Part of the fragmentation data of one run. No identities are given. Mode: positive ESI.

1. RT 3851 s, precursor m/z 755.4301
MZ: [379.3759,738.4171,381.3689,380.4302,361.3530,363.4014,362.4090,339.9972,341.0042,341.9942,737.0629,696.6571,237.2320]
int: [100,86,86,58,50,27,21,20,15,15,12,4,3]

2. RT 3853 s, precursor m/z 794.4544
MZ: [735.6907,751.6944,184.0131,653.8312,670.7847,734.7566,776.7824,669.7642,611.7231,696.7388,750.8232,776.0656]
int: [100,52,31,15,8,7,4,4,4,3,3,3]

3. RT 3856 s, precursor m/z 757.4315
MZ: [697.7070,740.0912,740.7404,379.4048,713.7205,739.1055,342.1159,698.7789,738.0029,365.2906,361.2149,341.1521,390.4080,344.0881]
int: [100,70,61,54,44,41,34,29,24,21,19,18,17,15]

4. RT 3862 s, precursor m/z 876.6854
MZ: [735.7723,184.0111,734.8190,832.7711,833.7465,816.7607,817.7358,691.8005]
int: [100,46,25,21,17,15,11,4]

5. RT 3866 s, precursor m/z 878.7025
MZ: [878.7069,184.0738,185.0773,125.0001]
int: [100,47,2,2]

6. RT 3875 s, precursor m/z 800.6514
MZ: [183.9612,740.6284,659.6750,741.6445,739.7459,504.3682]
int: [100,31,15,11,4,4]

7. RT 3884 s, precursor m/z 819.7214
MZ: [183.9444,184.9602,801.8306,185.9550,634.6552,760.6481]
int: [100,29,18,14,12,3]

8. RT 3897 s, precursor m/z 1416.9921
MZ: [1223.2675,1357.6438,1170.1802,821.5870,1116.1686,1304.9886,1355.2904,839.5906,842.8065,1008.1359,877.6903,1363.9506,539.3345,765.6516]
int: [100,96,94,79,77,74,74,73,70,65,65,64,62,60]

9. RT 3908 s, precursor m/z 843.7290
MZ: [184.0045,702.7429,825.8453,783.7573,784.7731]
int: [100,20,16,8,5]

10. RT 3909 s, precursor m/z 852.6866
MZ: [711.7372,183.9861,792.7235,793.7128,672.7681,791.7023,690.7657]
int: [100,79,57,42,11,4,4]

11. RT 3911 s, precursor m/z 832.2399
MZ: [355.0706,184.0736,221.0846,281.0514,149.0450,299.0621,341.0182,415.0375,285.0100,359.0290,225.0434,239.0954,185.0770,400.9851]
int: [100,86,50,49,36,36,27,25,24,21,20,17,15,13]

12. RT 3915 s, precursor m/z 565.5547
MZ: [309.3524,291.3479,297.2960,253.3185,169.2003,183.2185,141.1735,197.1967,155.1028,113.0826,127.0595,547.6765,239.2411,281.3267]
int: [100,51,48,43,33,28,25,25,24,20,19,19,17,16]

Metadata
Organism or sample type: Homo sapiens
Instrument: LTQ Orbitrap Velos
Preparation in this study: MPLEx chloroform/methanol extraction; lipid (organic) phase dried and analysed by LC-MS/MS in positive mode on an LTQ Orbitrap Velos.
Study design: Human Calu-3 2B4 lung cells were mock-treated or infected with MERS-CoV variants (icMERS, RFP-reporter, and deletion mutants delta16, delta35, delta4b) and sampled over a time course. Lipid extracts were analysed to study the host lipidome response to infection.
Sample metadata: material: Calu-3 2B4 cells; method: lipidomics, positive mode; treatment: MERS-CoV delta4b mutant infection; time: 7 hours
Dataset: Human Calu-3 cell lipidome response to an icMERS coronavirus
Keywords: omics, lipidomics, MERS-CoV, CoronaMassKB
